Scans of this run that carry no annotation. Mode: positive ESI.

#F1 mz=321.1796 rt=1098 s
86.0984 ... 15%
109.0599 ... 4%
120.0799 ... 100%
132.1021 ... 28%
162.0872 ... 19%
162.0966 ... 3%
191.0058 ... 6%
303.1504 ... 11%

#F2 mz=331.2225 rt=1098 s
60.0469 ... 8%
69.0721 ... 9%
77.0425 ... 19%
79.0560 ... 24%
86.0988 ... 57%
98.9858 ... 58%
106.0485 ... 33%
141.0344 ... 6%
141.0726 ... 25%
146.1197 ... 58%
151.0418 ... 72%
158.1086 ... 7%
158.1197 ... 37%
164.0170 ... 27%
165.0878 ... 7%
169.0718 ... 21%
179.0308 ... 100%
192.1104 ... 22%
195.0429 ... 15%
198.1426 ... 53%
210.0877 ... 23%
223.0479 ... 64%
228.0978 ... 16%
269.0388 ... 18%
285.0849 ... 27%
285.1618 ... 72%
287.0529 ... 18%
331.2197 ... 10%

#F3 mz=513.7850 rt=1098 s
70.0655 ... 16%
84.0462 ... 9%
120.0757 ... 15%
120.0911 ... 5%
129.0618 ... 32%
166.0854 ... 52%
183.1454 ... 61%
450.2607 ... 100%

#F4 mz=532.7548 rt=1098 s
86.0956 ... 4%
379.6887 ... 56%
436.2238 ... 10%
459.2274 ... 31%
532.7597 ... 100%

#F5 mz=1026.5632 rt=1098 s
183.1469 ... 6%
337.1415 ... 6%
337.1612 ... 3%
422.2453 ... 12%
450.2318 ... 23%
535.3257 ... 12%
563.3099 ... 21%
563.3325 ... 11%
577.3220 ... 5%
577.3494 ... 8%
620.3120 ... 8%
620.3338 ... 13%
622.4058 ... 14%
677.3618 ... 17%
748.3661 ... 4%
748.4058 ... 37%
787.4628 ... 4%
787.4810 ... 14%
861.4579 ... 27%
861.4973 ... 21%
1003.9865 ... 5%
1026.5481 ... 100%

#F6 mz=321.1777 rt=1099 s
77.0409 ... 22%
86.1005 ... 16%
120.0835 ... 100%
122.0648 ... 4%
149.0259 ... 8%
161.0618 ... 13%
162.0913 ... 17%
178.1227 ... 14%

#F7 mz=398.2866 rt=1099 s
72.0815 ... 41%
84.9660 ... 30%
126.0961 ... 36%
152.1013 ... 80%
167.0675 ... 42%
168.0741 ... 42%
223.1069 ... 24%
237.0398 ... 50%
239.0692 ... 100%
266.0759 ... 26%

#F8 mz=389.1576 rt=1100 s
55.0573 ... 8%
67.0572 ... 3%
72.0797 ... 6%
73.0469 ... 20%
111.0437 ... 7%
140.1431 ... 24%
148.0635 ... 33%
207.0346 ... 15%
223.0573 ... 10%
235.0904 ... 10%
249.9806 ... 8%
265.0099 ... 22%
266.9952 ... 17%
267.0052 ... 8%
268.0002 ... 58%
268.0131 ... 17%
282.0477 ... 17%
283.1081 ... 6%
299.0924 ... 18%
300.0914 ... 18%
356.0702 ... 100%
356.0840 ... 13%
372.0968 ... 30%

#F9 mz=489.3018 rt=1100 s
70.0697 ... 18%
86.0982 ... 5%
112.0745 ... 6%
236.0554 ... 3%
238.0719 ... 3%
263.1389 ... 100%
471.1896 ... 12%
471.2524 ... 35%

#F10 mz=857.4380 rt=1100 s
101.0684 ... 4%
263.1416 ... 31%
352.1149 ... 13%
369.1381 ... 93%
454.2357 ... 9%
464.2400 ... 3%
482.2190 ... 36%
482.2484 ... 14%
567.3082 ... 3%
595.2753 ... 35%
595.2869 ... 10%
595.3024 ... 45%
595.3210 ... 48%
857.4508 ... 100%

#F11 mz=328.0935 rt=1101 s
81.0388 ... 3%
98.9843 ... 8%
140.0486 ... 28%
152.0594 ... 5%
167.0598 ... 100%
195.0559 ... 23%
207.0385 ... 4%
212.0898 ... 3%
213.0666 ... 12%
238.1068 ... 6%
264.0722 ... 8%
268.0731 ... 18%
282.0831 ... 16%
310.0768 ... 9%

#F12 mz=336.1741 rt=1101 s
167.0614 ... 19%
171.9862 ... 13%
174.0579 ... 13%
193.0709 ... 7%
193.0822 ... 33%
195.0969 ... 7%
206.0761 ... 28%
220.0882 ... 100%
221.0837 ... 29%
221.0957 ... 29%
222.0912 ... 79%
236.1008 ... 22%
244.1296 ... 30%
276.9032 ... 16%
318.2287 ... 9%

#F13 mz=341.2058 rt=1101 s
65.0441 ... 15%
70.0674 ... 3%
81.0693 ... 6%
86.0979 ... 8%
91.0550 ... 6%
91.0626 ... 6%
98.0575 ... 12%
103.0572 ... 6%
109.0657 ... 4%
119.0785 ... 7%
126.0885 ... 40%
152.0604 ... 27%
154.0863 ... 100%
165.0692 ... 35%
191.1891 ... 11%
228.0901 ... 19%
229.0397 ... 36%
251.0534 ... 13%
267.1700 ... 41%
295.1442 ... 4%
305.1598 ... 14%
341.2084 ... 19%

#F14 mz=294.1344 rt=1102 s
55.9361 ... 3%
77.0387 ... 15%
79.0528 ... 12%
91.0526 ... 8%
107.0851 ... 18%
115.0559 ... 9%
117.0681 ... 14%
121.0618 ... 19%
161.0947 ... 11%
163.0757 ... 100%

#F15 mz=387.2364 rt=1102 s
148.1029 ... 24%
155.0911 ... 24%
165.0559 ... 100%
165.0686 ... 50%
212.1031 ... 85%
295.0569 ... 100%

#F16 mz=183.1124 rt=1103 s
55.9374 ... 22%
56.9463 ... 100%
67.9390 ... 24%
72.9365 ... 5%
77.0365 ... 8%
77.0407 ... 11%
96.9325 ... 6%
97.9684 ... 46%
98.9799 ... 29%
100.9371 ... 6%
105.0329 ... 13%
115.0449 ... 7%
115.0521 ... 41%
140.0464 ... 8%

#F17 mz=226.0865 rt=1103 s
81.0351 ... 9%
109.0584 ... 14%
127.0535 ... 7%
128.0680 ... 11%
152.0603 ... 27%
154.0591 ... 16%
155.0753 ... 12%
156.0805 ... 12%
167.0738 ... 34%
168.0694 ... 4%
168.0813 ... 9%
170.0944 ... 22%
179.0647 ... 9%
180.0757 ... 100%
180.1494 ... 4%
183.0735 ... 22%
193.9969 ... 21%
198.0997 ... 19%
208.0765 ... 43%
208.0867 ... 24%
209.0282 ... 19%
210.0231 ... 10%
226.0845 ... 92%

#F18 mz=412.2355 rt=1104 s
67.0560 ... 7%
79.0521 ... 38%
81.0375 ... 8%
86.0955 ... 8%
86.1031 ... 12%
95.0877 ... 42%
155.1033 ... 32%
158.1199 ... 11%
194.1184 ... 36%
232.1362 ... 39%
277.2120 ... 100%
295.2246 ... 22%
341.1870 ... 32%
366.1659 ... 66%

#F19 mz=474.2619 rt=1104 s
70.0694 ... 61%
86.0965 ... 5%
120.0746 ... 56%
143.0686 ... 18%
158.0471 ... 14%
168.0794 ... 48%
182.1294 ... 20%
229.1552 ... 100%
244.0909 ... 6%
284.0955 ... 25%
324.1571 ... 7%
333.1667 ... 27%
351.1964 ... 48%
428.2152 ... 30%
456.2169 ... 8%
456.2666 ... 16%

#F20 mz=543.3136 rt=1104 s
357.1296 ... 96%
385.1667 ... 100%
393.2282 ... 25%

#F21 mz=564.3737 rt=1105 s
133.0978 ... 4%
135.1190 ... 3%
149.1360 ... 1%
177.1651 ... 1%
208.0907 ... 3%
334.3055 ... 18%
334.3346 ... 2%
352.3169 ... 15%
370.3134 ... 1%
370.3380 ... 7%
462.1275 ... 4%
528.3613 ... 6%
546.3043 ... 5%
546.3394 ... 2%
546.3484 ... 5%
546.3771 ... 11%
564.3715 ... 100%

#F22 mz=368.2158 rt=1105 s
69.0738 ... 4%
86.0977 ... 23%
152.1059 ... 82%
154.1217 ... 100%
158.0553 ... 12%
255.1363 ... 8%
265.1927 ... 24%
368.2158 ... 99%

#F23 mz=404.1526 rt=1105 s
79.0591 ... 6%
129.0658 ... 16%
131.0453 ... 16%
143.0721 ... 34%
149.0762 ... 26%
149.0871 ... 100%
152.0647 ... 18%
159.0780 ... 9%
217.0647 ... 31%
249.1787 ... 22%
261.0332 ... 35%
386.0829 ... 84%
386.2437 ... 42%

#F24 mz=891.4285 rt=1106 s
70.0687 ... 2%
212.1042 ... 4%
240.1007 ... 22%
263.1430 ... 17%
341.1460 ... 9%
352.1163 ... 4%
369.1349 ... 55%
488.2085 ... 17%
516.2054 ... 54%
629.2843 ... 100%
873.4529 ... 4%
891.4396 ... 17%

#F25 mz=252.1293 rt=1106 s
72.9377 ... 5%
138.9712 ... 3%
165.0722 ... 7%
192.0773 ... 9%
193.0753 ... 6%
193.0875 ... 35%
206.0913 ... 6%
207.1075 ... 2%
208.1122 ... 100%
209.1229 ... 40%
210.1274 ... 4%
222.1213 ... 2%
222.1343 ... 3%

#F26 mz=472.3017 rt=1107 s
72.0814 ... 4%
86.0988 ... 34%
126.0500 ... 12%
200.1261 ... 100%
228.1263 ... 40%
245.1891 ... 16%
355.0817 ... 39%

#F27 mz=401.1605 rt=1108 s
86.0952 ... 21%
152.0471 ... 14%
167.0682 ... 100%
193.0777 ... 12%
236.0628 ... 17%
246.1978 ... 22%
247.0654 ... 47%
248.0772 ... 38%
261.0946 ... 14%
265.0872 ... 18%
275.0706 ... 28%
276.0735 ... 28%
290.0829 ... 36%
295.0847 ... 10%
300.0932 ... 20%
308.0980 ... 20%
319.0800 ... 15%
319.0984 ... 15%
323.1337 ... 48%
325.1042 ... 20%
335.0962 ... 21%
340.1150 ... 16%
351.1220 ... 37%
356.1144 ... 58%
383.1423 ... 50%
383.1668 ... 11%
383.2171 ... 17%
401.1617 ... 79%

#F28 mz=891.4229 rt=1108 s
205.1077 ... 3%
212.0949 ... 17%
240.1070 ... 21%
241.0774 ... 3%
263.1278 ... 13%
263.1475 ... 24%
277.1039 ... 10%
352.0961 ... 44%
369.1385 ... 78%
369.1599 ... 11%
453.1729 ... 8%
453.2044 ... 12%
498.1772 ... 4%
516.2084 ... 80%
516.2391 ... 13%
629.2740 ... 100%
629.3060 ... 32%
873.3731 ... 11%

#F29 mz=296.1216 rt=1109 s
92.0565 ... 4%
119.0177 ... 17%
149.0251 ... 26%
181.0499 ... 45%
191.0680 ... 11%
207.0681 ... 40%
217.0479 ... 17%
219.0757 ... 47%
237.0805 ... 100%
255.0857 ... 50%
296.1256 ... 75%

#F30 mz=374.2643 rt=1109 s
72.0804 ... 27%
73.0441 ... 100%
115.0410 ... 35%
133.0187 ... 19%
135.0160 ... 9%
206.0953 ... 12%
253.9664 ... 90%
267.9892 ... 53%
268.9958 ... 40%
269.9966 ... 27%
356.1169 ... 30%
356.2839 ... 61%

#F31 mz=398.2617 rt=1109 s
69.0725 ... 4%
70.0676 ... 14%
86.0943 ... 9%
95.0719 ... 2%
112.0759 ... 5%
116.0713 ... 3%
140.0661 ... 11%
144.1065 ... 29%
211.1474 ... 10%
278.1645 ... 3%
291.1379 ... 3%
344.2411 ... 6%
352.1425 ... 3%
380.1685 ... 20%
398.2585 ... 100%

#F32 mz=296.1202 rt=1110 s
56.9687 ... 6%
71.9557 ... 5%
77.0412 ... 20%
108.9943 ... 18%
110.9790 ... 6%
133.0302 ... 26%
149.0255 ... 28%
165.0569 ... 22%
167.0382 ... 15%
173.0995 ... 7%
176.9686 ... 23%
181.0579 ... 23%
207.0647 ... 94%
237.0768 ... 88%
255.0940 ... 100%
296.1221 ... 69%

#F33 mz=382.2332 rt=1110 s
55.0557 ... 6%
70.0702 ... 7%
86.1021 ... 12%
112.1156 ... 40%
120.0786 ... 14%
132.1016 ... 5%
158.1149 ... 45%
176.9662 ... 39%
180.1039 ... 34%
195.1497 ... 23%
223.1462 ... 100%
223.1557 ... 19%
251.1452 ... 27%
271.2029 ... 28%

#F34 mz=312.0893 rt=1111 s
82.9589 ... 8%
100.9335 ... 14%
117.0635 ... 5%
120.9725 ... 5%
130.0688 ... 16%
150.9893 ... 11%
156.0637 ... 12%
160.9934 ... 35%
167.0703 ... 27%
197.0147 ... 26%
197.0281 ... 78%
198.0868 ... 20%
207.0284 ... 7%
208.0266 ... 7%
211.0357 ... 7%
253.0450 ... 100%
276.2073 ... 8%

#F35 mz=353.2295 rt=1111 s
149.0214 ... 25%
149.0947 ... 100%
161.9889 ... 26%
221.0394 ... 91%
253.0441 ... 33%
263.0641 ... 100%

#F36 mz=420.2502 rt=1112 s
72.0826 ... 97%
86.1079 ... 10%
95.0836 ... 10%
115.0528 ... 22%
120.0826 ... 100%
121.0633 ... 23%
130.0640 ... 6%
138.0502 ... 18%
145.1006 ... 19%
149.0257 ... 13%
162.0876 ... 56%
165.0958 ... 34%
227.1054 ... 16%
231.1742 ... 87%
289.1478 ... 53%
323.1494 ... 9%
323.1628 ... 56%
402.1710 ... 42%

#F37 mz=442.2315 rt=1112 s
70.0671 ... 4%
72.0826 ... 4%
86.0964 ... 9%
130.0640 ... 2%
144.1010 ... 14%
152.1012 ... 8%
154.0620 ... 11%
154.1225 ... 2%
186.0836 ... 29%
188.1091 ... 14%
212.1231 ... 20%
213.1063 ... 10%
230.0713 ... 18%
252.0875 ... 11%
253.0867 ... 3%
283.1306 ... 14%
311.1302 ... 15%
329.1392 ... 25%
329.1564 ... 29%
424.1264 ... 10%
442.2356 ... 100%

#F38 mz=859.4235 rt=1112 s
241.0764 ... 10%
243.1391 ... 6%
263.1380 ... 30%
264.1384 ... 16%
342.1330 ... 6%
370.1129 ... 7%
370.1387 ... 25%
371.1097 ... 5%
371.1295 ... 7%
391.1727 ... 7%
455.2086 ... 7%
455.2259 ... 6%
456.2276 ... 13%
483.1709 ... 4%
483.2099 ... 53%
484.1688 ... 6%
484.2010 ... 13%
484.2189 ... 27%
488.1996 ... 9%
488.2250 ... 4%
596.2867 ... 51%
596.3278 ... 13%
597.2871 ... 100%
597.3200 ... 18%
597.3501 ... 6%

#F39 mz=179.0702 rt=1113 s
56.9646 ... 3%
65.0413 ... 7%
66.0495 ... 11%
67.0513 ... 3%
77.0392 ... 15%
79.0563 ... 6%
91.0561 ... 25%
94.0422 ... 35%
96.9386 ... 3%
119.0515 ... 3%
122.0371 ... 26%
123.0481 ... 5%
134.0902 ... 5%
135.0119 ... 5%
135.0369 ... 5%
136.0541 ... 23%
137.0586 ... 100%
151.0777 ... 6%
164.0467 ... 22%

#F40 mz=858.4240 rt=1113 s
70.0707 ... 2%
86.0968 ... 4%
241.0744 ... 14%
241.0908 ... 5%
263.1380 ... 52%
352.1279 ... 3%
370.1242 ... 63%
376.2268 ... 8%
437.1899 ... 15%
455.2098 ... 33%
483.2026 ... 81%
483.2210 ... 40%
490.1927 ... 6%
568.3044 ... 13%
596.2734 ... 97%
596.2968 ... 100%
858.4128 ... 48%

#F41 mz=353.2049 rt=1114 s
79.0597 ... 33%
177.0525 ... 100%
231.1460 ... 14%
292.0681 ... 16%
307.1772 ... 33%

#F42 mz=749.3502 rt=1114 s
70.0662 ... 4%
86.0953 ... 3%
120.0803 ... 4%
217.1340 ... 26%
245.1285 ... 12%
251.1450 ... 2%
281.1127 ... 11%
378.1632 ... 100%
408.1375 ... 2%
469.2259 ... 8%
491.2539 ... 7%
616.3112 ... 19%
749.3475 ... 38%

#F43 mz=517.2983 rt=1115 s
86.0928 ... 22%
120.0803 ... 11%
158.1189 ... 11%
200.1328 ... 6%
263.1457 ... 11%
290.1297 ... 11%
341.1964 ... 18%
517.2931 ... 100%

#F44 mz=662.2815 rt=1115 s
149.0583 ... 10%
177.0523 ... 5%
181.0527 ... 48%
191.0660 ... 11%
209.0762 ... 72%
263.0840 ... 100%
299.0921 ... 21%
417.1363 ... 24%
417.1606 ... 32%
495.1248 ... 35%
662.2794 ... 51%

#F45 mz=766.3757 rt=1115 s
70.0665 ... 4%
217.1283 ... 33%
217.1387 ... 28%
245.1241 ... 28%
324.1875 ... 4%
360.1495 ... 9%
378.1555 ... 100%
378.1700 ... 35%
616.3310 ... 17%
617.2282 ... 6%
749.3407 ... 49%
749.3880 ... 49%

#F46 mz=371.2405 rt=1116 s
73.0483 ... 26%
83.0482 ... 2%
101.0624 ... 4%
111.0420 ... 3%
129.0542 ... 6%
133.0133 ... 7%
147.0602 ... 3%
149.0415 ... 4%
177.0534 ... 4%
178.9592 ... 6%
178.9979 ... 3%
192.9807 ... 3%
205.0219 ... 2%
206.9949 ... 4%
207.0292 ... 5%
222.9305 ... 3%
248.9861 ... 15%
250.9676 ... 50%
265.0168 ... 13%
265.0342 ... 4%
266.9984 ... 100%
268.9798 ... 8%
281.0495 ... 24%
285.0038 ... 2%
339.0369 ... 5%
355.0701 ... 34%
371.2423 ... 27%

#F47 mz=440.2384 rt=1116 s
86.1020 ... 7%
137.0455 ... 9%
140.0647 ... 18%
152.0655 ... 29%
152.1081 ... 81%
154.1213 ... 34%
167.0646 ... 100%
167.0774 ... 40%
179.0845 ... 10%
181.0635 ... 31%
205.0876 ... 89%
225.0942 ... 35%
255.1047 ... 12%
281.0885 ... 39%
283.0902 ... 91%
313.1299 ... 55%
331.1092 ... 28%
343.1711 ... 57%
394.1132 ... 46%
394.1258 ... 31%
422.1713 ... 32%
422.2466 ... 64%

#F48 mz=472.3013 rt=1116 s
69.0719 ... 13%
86.0967 ... 69%
182.1189 ... 16%
191.0730 ... 6%
200.1252 ... 100%
228.1161 ... 43%
228.1269 ... 18%
245.1878 ... 41%
341.2041 ... 37%
341.2119 ... 22%
454.2223 ... 43%
472.2988 ... 13%

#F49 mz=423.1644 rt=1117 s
72.0815 ... 16%
86.0949 ... 7%
148.0737 ... 14%
160.9918 ... 14%
167.0711 ... 100%
182.0724 ... 10%
185.1022 ... 5%
197.0970 ... 16%
205.0900 ... 51%
223.0766 ... 62%
225.0885 ... 6%
232.0202 ... 6%
255.0923 ... 12%
255.1036 ... 6%
269.0746 ... 6%
283.0936 ... 25%
295.0933 ... 6%
313.1081 ... 60%
317.1433 ... 27%
351.0789 ... 21%

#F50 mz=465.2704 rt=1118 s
86.0988 ... 59%
116.0720 ... 100%
137.0505 ... 10%
152.1065 ... 57%
181.1424 ... 23%
247.0956 ... 53%
261.2293 ... 14%
285.1682 ... 14%
345.1591 ... 24%
419.1710 ... 17%
447.1665 ... 36%

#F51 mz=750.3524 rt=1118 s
70.0678 ... 10%
177.0450 ... 9%
217.1279 ... 59%
218.1363 ... 47%
245.1318 ... 29%
246.1372 ... 11%
373.1911 ... 22%
378.1640 ... 100%
379.1430 ... 4%
379.1717 ... 82%
379.1979 ... 4%
406.2141 ... 9%
469.2403 ... 15%
492.2550 ... 8%
617.2882 ... 17%
732.3672 ... 12%
741.3603 ... 6%
750.3444 ... 72%

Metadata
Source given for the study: vinegar
Acquired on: Agilent 5977B,  TripleTOF5600
Material: commercial vinegar
Study: Comprehensive Metabolomic Comparison of Five Cereal Vinegars Using Non-Targeted and Chemical Isotope Labeling LC-MS Analysis
MassIVE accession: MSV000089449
